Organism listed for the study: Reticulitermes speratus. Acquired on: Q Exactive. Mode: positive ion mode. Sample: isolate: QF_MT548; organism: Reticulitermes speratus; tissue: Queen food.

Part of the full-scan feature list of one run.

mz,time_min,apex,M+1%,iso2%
483.377,23.57,6.3e4,52,-
693.366,23.57,5.1e4,-,-
305.232,23.57,3.3e4,-,-
265.132,23.57,2.4e4,-,-
328.915,23.61,1.3e5,-,-
410.436,23.64,4.5e4,33,-
304.195,23.70,8.6e4,17,-
305.269,23.70,2.8e4,-,-
287.172,23.70,2.5e4,-,-
287.200,23.70,2.4e4,-,-
304.307,23.74,7.7e4,-,-
461.364,23.77,4.4e4,-,-
378.978,23.80,8.0e4,-,-
359.947,23.80,5.8e4,-,-
304.200,23.80,4.2e4,-,-
350.982,23.80,3.0e4,-,-
904.694,23.80,2.7e4,-,-
384.838,23.86,2.4e4,-,-
538.144,23.88,7.1e4,54,36
412.451,23.88,4.0e4,-,-
860.668,23.90,5.4e4,-,-
228.979,23.90,2.7e4,-,-
326.887,23.90,2.5e4,-,-
439.351,23.90,2.3e4,-,-
347.946,23.94,1.3e5,-,-
355.877,23.94,1.1e5,-,-
398.812,23.94,9.0e4,-,-
287.888,23.94,7.0e4,-,-
466.799,23.94,6.6e4,-,-
404.817,23.94,5.9e4,-,-
369.928,23.94,5.3e4,-,-
271.916,23.94,5.0e4,-,-
382.839,23.94,4.9e4,-,-
224.012,23.94,4.6e4,-,-
332.959,23.94,4.6e4,-,-
289.990,23.94,4.4e4,-,-
315.996,23.94,3.3e4,-,-
366.863,23.94,3.0e4,-,-
369.808,23.94,2.9e4,-,-
437.795,23.94,2.8e4,-,-
318.943,23.94,2.7e4,-,-
304.186,24.00,6.0e4,-,-
304.315,24.00,3.5e4,-,-
665.358,24.00,3.1e4,-,-
490.318,24.00,3.1e4,-,-
644.429,24.02,3.1e4,-,-
414.173,24.02,3.0e4,-,-
861.670,24.02,2.3e4,-,-
632.429,24.05,1.3e5,32,31
653.359,24.05,8.9e4,39,40
637.385,24.05,5.6e4,-,-
474.136,24.05,3.3e4,-,-
379.918,24.05,3.1e4,-,-
816.641,24.08,5.0e4,70,-
373.963,24.11,6.9e4,-,-
359.993,24.11,6.4e4,-,-
392.994,24.11,6.0e4,-,-
593.442,24.11,5.0e4,34,-
364.986,24.11,5.0e4,-,-
304.178,24.11,5.0e4,-,-
431.389,24.11,3.7e4,-,-
324.326,24.14,7.2e4,29,-
304.282,24.14,3.0e4,-,-
461.280,24.18,8.7e4,31,-
429.332,24.18,7.6e4,-,-
507.275,24.18,6.9e4,-,-
480.314,24.18,6.6e4,-,-
521.340,24.18,6.4e4,-,-
304.303,24.18,5.5e4,-,-
513.294,24.18,5.4e4,-,-
558.395,24.18,5.1e4,-,-
539.363,24.18,4.7e4,-,-
529.267,24.18,3.6e4,-,-
523.341,24.18,2.8e4,-,-
305.232,24.20,3.2e4,-,-
631.397,24.23,1.3e5,48,-
413.378,24.23,4.2e4,-,-
615.423,24.25,1.0e5,35,-
304.190,24.29,6.6e4,-,-
304.312,24.29,3.9e4,-,-
490.318,24.29,2.7e4,-,-
305.269,24.29,2.5e4,-,-
363.172,24.34,2.3e4,-,-
304.195,24.40,6.4e4,-,-
772.615,24.43,4.2e4,67,-
405.300,24.45,3.9e4,-,-
388.254,24.45,2.5e4,-,-
401.262,24.49,3.1e4,-,-
906.260,24.49,3.1e4,-,-
378.978,24.52,7.0e4,-,-
393.066,24.52,5.3e4,-,-
359.947,24.52,4.2e4,-,-
515.179,24.55,2.8e4,-,-
511.274,24.55,2.7e4,-,-
728.589,24.59,5.7e4,42,-
304.192,24.62,7.7e4,-,-
298.311,24.62,6.1e4,-,-
338.342,24.62,5.0e4,-,-
350.982,24.62,4.3e4,-,-
380.016,24.62,4.3e4,-,-
423.275,24.68,5.8e4,-,-
365.866,24.68,2.6e4,-,-
318.191,24.68,2.3e4,-,-
304.299,24.77,5.8e4,-,-
327.337,24.79,5.6e4,-,-
368.425,24.82,4.5e4,-,-
370.404,24.84,4.4e4,-,-
684.563,24.84,4.1e4,50,-
342.861,24.87,2.6e4,-,-
665.358,24.90,1.3e5,46,39
649.384,24.90,6.9e4,56,-
377.229,24.90,2.3e4,-,-
357.877,24.94,2.3e4,-,-
305.232,24.97,4.1e4,-,-
304.197,25.02,4.9e4,-,-
304.218,25.07,1.1e5,-,-
398.811,25.13,1.1e5,-,-
243.043,25.13,1.1e5,-,-
252.881,25.13,1.0e5,-,-
371.850,25.13,9.9e4,-,-
382.838,25.13,8.4e4,-,-
331.974,25.13,8.1e4,-,-
369.928,25.13,8.0e4,-,-
466.799,25.13,7.2e4,-,-
236.908,25.13,7.2e4,-,-
330.915,25.13,6.9e4,-,-
312.943,25.13,6.5e4,-,-
352.816,25.13,6.4e4,-,-
315.996,25.13,5.0e4,-,-
387.952,25.13,4.9e4,-,-
271.917,25.13,4.7e4,-,-
358.996,25.13,4.2e4,-,-
482.773,25.13,4.0e4,-,-
640.536,25.13,3.9e4,47,-
234.947,25.13,3.9e4,-,-
332.960,25.13,3.7e4,-,-
369.808,25.13,3.6e4,-,-
349.947,25.13,3.4e4,-,-
450.825,25.13,3.1e4,-,-
400.811,25.13,2.9e4,-,-
437.795,25.13,2.9e4,-,-
353.834,25.13,2.8e4,-,-
420.804,25.13,2.8e4,-,-
225.920,25.13,2.5e4,-,-
453.769,25.13,2.4e4,-,-
429.373,25.17,6.4e4,-,-
304.188,25.17,5.7e4,27,-
389.243,25.17,2.5e4,-,-
395.367,25.24,1.1e5,26,-
431.344,25.24,7.5e4,34,-
629.418,25.24,5.2e4,-,-
751.334,25.24,4.3e4,-,-
731.343,25.24,3.1e4,-,-
472.818,25.24,2.7e4,-,-
467.366,25.24,2.7e4,-,-
735.362,25.27,5.9e4,50,-
729.344,25.27,4.0e4,-,-
719.388,25.27,3.1e4,-,-
713.371,25.27,2.8e4,-,-
241.180,25.27,2.3e4,-,-
340.838,25.30,2.8e4,-,-
378.978,25.35,1.2e5,-,-
393.065,25.35,7.2e4,-,-
364.986,25.35,3.3e4,-,-
596.510,25.38,4.7e4,40,-
385.817,25.38,2.8e4,-,-
458.162,25.38,2.7e4,-,-
304.317,25.44,2.5e4,-,-
304.186,25.46,6.0e4,-,-
304.198,25.46,5.2e4,-,-
239.128,25.46,2.4e4,-,-
370.368,25.52,5.3e4,-,-
304.192,25.54,6.1e4,-,-
304.293,25.57,5.2e4,-,-
340.321,25.65,6.1e4,-,-
304.282,25.65,2.8e4,-,-
406.830,25.65,2.5e4,-,-
384.384,25.67,6.3e4,-,-
552.484,25.67,4.2e4,-,-
293.884,25.67,3.1e4,-,-
323.330,25.67,3.0e4,-,-
305.232,25.73,3.5e4,-,-
378.978,25.76,7.3e4,-,-
393.066,25.76,4.9e4,-,-
423.252,25.76,4.6e4,-,-
330.915,25.76,4.3e4,-,-
326.342,25.76,4.2e4,-,-
509.324,25.76,3.6e4,-,-
550.197,25.76,2.7e4,-,-
321.167,25.76,2.4e4,-,-
518.363,25.79,9.3e4,27,-
499.332,25.79,8.8e4,30,-
421.251,25.79,5.0e4,-,-
482.210,25.79,2.7e4,-,-
328.915,25.83,9.1e4,-,-
491.147,25.83,3.7e4,-,-
475.358,25.83,2.7e4,-,-
315.996,25.83,2.5e4,-,-
304.304,25.87,7.7e4,-,-
304.188,25.87,6.8e4,29,-
487.334,25.87,3.2e4,-,-
338.271,25.95,1.2e5,-,-
490.281,25.95,8.8e4,-,-
489.817,25.95,5.9e4,-,-
608.385,25.95,5.2e4,-,-
526.432,25.95,3.2e4,-,-
301.201,25.95,3.1e4,-,-
272.851,25.95,2.3e4,-,-
511.369,25.99,1.3e5,-,-
303.305,25.99,1.3e5,-,-
581.278,25.99,9.0e4,-,-
506.256,25.99,8.7e4,-,-
451.426,25.99,7.0e4,-,-
282.279,25.99,7.0e4,-,-
479.293,25.99,6.7e4,-,-
590.217,25.99,6.7e4,-,-
482.352,25.99,6.3e4,-,-
268.263,25.99,5.6e4,-,-
539.327,25.99,5.6e4,-,-
522.228,25.99,5.1e4,-,-
574.242,25.99,4.6e4,-,-
254.248,25.99,4.5e4,-,-
240.232,25.99,4.3e4,-,-
313.143,25.99,4.1e4,-,-
468.305,25.99,4.0e4,-,-
452.322,25.99,3.9e4,-,-
296.295,25.99,3.9e4,-,-
343.164,25.99,2.9e4,-,-
763.219,25.99,2.5e4,-,-
466.374,26.02,9.1e4,-,-
565.304,26.02,7.7e4,-,-
304.225,26.02,6.6e4,-,-
379.249,26.02,3.5e4,-,-
836.238,26.02,3.5e4,-,-
907.261,26.02,2.8e4,-,-
281.166,26.02,2.7e4,-,-
269.247,26.02,2.6e4,-,-
378.977,26.06,1.1e5,-,-
508.458,26.06,4.2e4,-,-
533.341,26.06,2.7e4,-,-
287.273,26.06,2.6e4,-,-
304.195,26.09,6.8e4,-,-
387.952,26.09,3.6e4,-,-
321.206,26.13,4.3e4,-,-
331.974,26.13,3.5e4,-,-
332.207,26.13,2.8e4,-,-
625.238,26.13,2.8e4,-,-
398.812,26.13,2.4e4,-,-
304.272,26.16,8.4e4,-,-
304.307,26.19,9.0e4,-,-
305.232,26.19,3.6e4,-,-
228.979,26.19,2.5e4,-,-
232.154,26.24,2.3e4,-,-
441.298,26.27,7.6e4,-,-
330.966,26.27,2.4e4,-,-
344.034,26.30,3.1e4,-,-
385.817,26.30,2.3e4,-,-
458.275,26.32,5.9e4,-,-
304.313,26.32,5.2e4,-,-
304.282,26.34,3.4e4,-,-
265.132,26.34,2.7e4,-,-
464.127,26.37,2.4e4,-,-
464.431,26.39,3.3e4,-,-
304.292,26.42,5.3e4,-,-
326.342,26.42,5.0e4,-,-
555.127,26.45,1.0e5,48,-
593.084,26.45,3.5e4,-,-
270.855,26.51,5.1e4,-,-
304.304,26.55,7.7e4,-,-
304.187,26.55,5.5e4,-,-
817.548,26.58,9.1e4,52,-
838.478,26.58,5.3e4,69,-
304.198,26.58,5.1e4,-,-
330.915,26.64,9.6e4,-,-
357.877,26.64,3.3e4,-,-
400.812,26.64,3.1e4,-,-
377.019,26.67,1.2e5,-,-
359.993,26.67,8.7e4,-,-
350.982,26.67,8.3e4,-,-
364.986,26.67,7.7e4,-,-
226.012,26.67,5.0e4,-,-
276.121,26.67,4.0e4,-,-
350.946,26.67,3.7e4,-,-
223.988,26.67,3.0e4,-,-
259.070,26.67,2.5e4,-,-
420.405,26.67,2.4e4,-,-
228.008,26.67,2.4e4,-,-
304.282,26.70,2.7e4,-,-
361.994,26.70,2.3e4,-,-
287.200,26.74,2.4e4,-,-
750.563,26.77,3.6e4,-,-
456.844,26.80,2.5e4,-,-
447.384,26.83,2.3e4,-,-
494.811,26.88,9.0e4,-,-
552.197,26.88,8.8e4,45,26
304.309,26.88,8.0e4,-,-
373.963,26.88,4.6e4,-,-
328.915,26.92,1.2e5,-,-
355.877,26.92,6.6e4,-,-
352.816,26.92,5.9e4,-,-
398.811,26.92,5.0e4,-,-
339.903,26.92,3.7e4,-,-
353.834,26.92,3.1e4,-,-
358.996,26.92,3.1e4,-,-
312.943,26.92,2.9e4,-,-
364.357,26.92,2.8e4,-,-
315.996,26.92,2.6e4,-,-
326.814,26.92,2.4e4,-,-
533.341,26.98,3.0e4,-,-
304.293,26.98,2.7e4,-,-
362.991,27.01,1.1e5,-,-
393.066,27.01,9.8e4,-,-
359.993,27.01,4.3e4,-,-
304.199,27.07,3.4e4,-,-
414.431,27.07,2.3e4,-,-
368.352,27.10,5.6e4,-,-
416.373,27.12,7.9e4,-,-
304.282,27.15,3.0e4,-,-
304.190,27.17,8.2e4,21,-
399.347,27.17,6.9e4,-,-
776.233,27.22,1.1e5,68,57
401.262,27.25,3.7e4,-,-
304.320,27.27,2.6e4,-,-
378.978,27.30,8.0e4,-,-
393.066,27.30,5.2e4,-,-
359.994,27.30,3.6e4,-,-
224.128,27.36,2.5e4,-,-
423.777,27.36,2.4e4,-,-
304.314,27.44,3.3e4,-,-
468.305,27.44,2.5e4,-,-
328.915,27.51,4.9e4,-,-
304.277,27.51,4.7e4,-,-
433.331,27.51,3.5e4,-,-
458.162,27.51,3.4e4,-,-
305.269,27.51,2.8e4,-,-
676.298,27.64,2.3e4,-,-
379.014,27.69,1.3e5,-,-
268.300,27.69,5.1e4,-,-
378.978,27.69,5.1e4,-,-
659.272,27.69,2.7e4,-,-
546.488,27.69,2.6e4,-,-
304.195,27.74,6.6e4,-,-
368.425,27.74,3.8e4,-,-
352.357,27.76,7.4e4,27,-
516.337,27.76,5.2e4,-,-
304.304,27.79,5.5e4,-,-
518.334,27.79,3.8e4,-,-
304.200,27.83,3.3e4,-,-
220.935,27.83,3.1e4,-,-
304.297,27.86,3.4e4,-,-
283.936,27.92,2.5e4,-,-
555.127,27.94,1.3e5,43,-
379.014,27.94,1.2e5,17,-
384.384,27.94,8.3e4,36,-
593.084,27.94,4.4e4,-,-
355.877,27.98,3.1e4,-,-
466.800,27.98,2.9e4,-,-
533.341,27.98,2.8e4,-,-
398.812,27.98,2.4e4,-,-
446.291,27.98,2.3e4,-,-
382.441,28.01,4.2e4,-,-
450.826,28.01,2.8e4,-,-
448.131,28.07,3.4e4,-,-
701.335,28.18,7.4e4,42,88
304.189,28.18,7.3e4,-,-
685.362,28.18,5.8e4,37,78
680.406,28.20,1.0e5,34,69
304.293,28.20,2.9e4,-,-
304.303,28.23,6.5e4,-,-
430.404,28.26,2.9e4,-,-
378.978,28.28,1.1e5,-,-
373.963,28.28,5.8e4,-,-
359.994,28.28,2.4e4,-,-
304.194,28.34,7.7e4,16,-
304.308,28.38,7.1e4,-,-
711.484,28.38,2.6e4,-,-
340.358,28.46,4.1e4,-,-
304.188,28.48,7.3e4,-,-
694.460,28.48,3.4e4,-,-
677.433,28.51,2.6e4,-,-
379.249,28.51,2.5e4,-,-
304.304,28.62,8.5e4,-,-
304.199,28.62,6.1e4,-,-
341.956,28.66,2.5e4,-,-
305.232,28.69,3.9e4,-,-
304.263,28.72,1.2e5,-,-
469.329,28.72,5.2e4,33,-
230.124,28.72,3.6e4,-,-
264.844,28.72,2.3e4,-,-
417.274,28.77,8.4e4,32,-
433.248,28.77,5.3e4,-,-
401.300,28.77,4.6e4,-,-
287.238,28.80,5.0e4,-,-
305.269,28.80,3.0e4,-,-
506.173,28.80,2.4e4,-,-
343.165,28.80,2.3e4,-,-
328.915,28.84,2.7e4,-,-
304.218,28.87,1.3e5,-,-
615.486,28.87,7.4e4,47,-
429.373,28.87,5.4e4,-,-
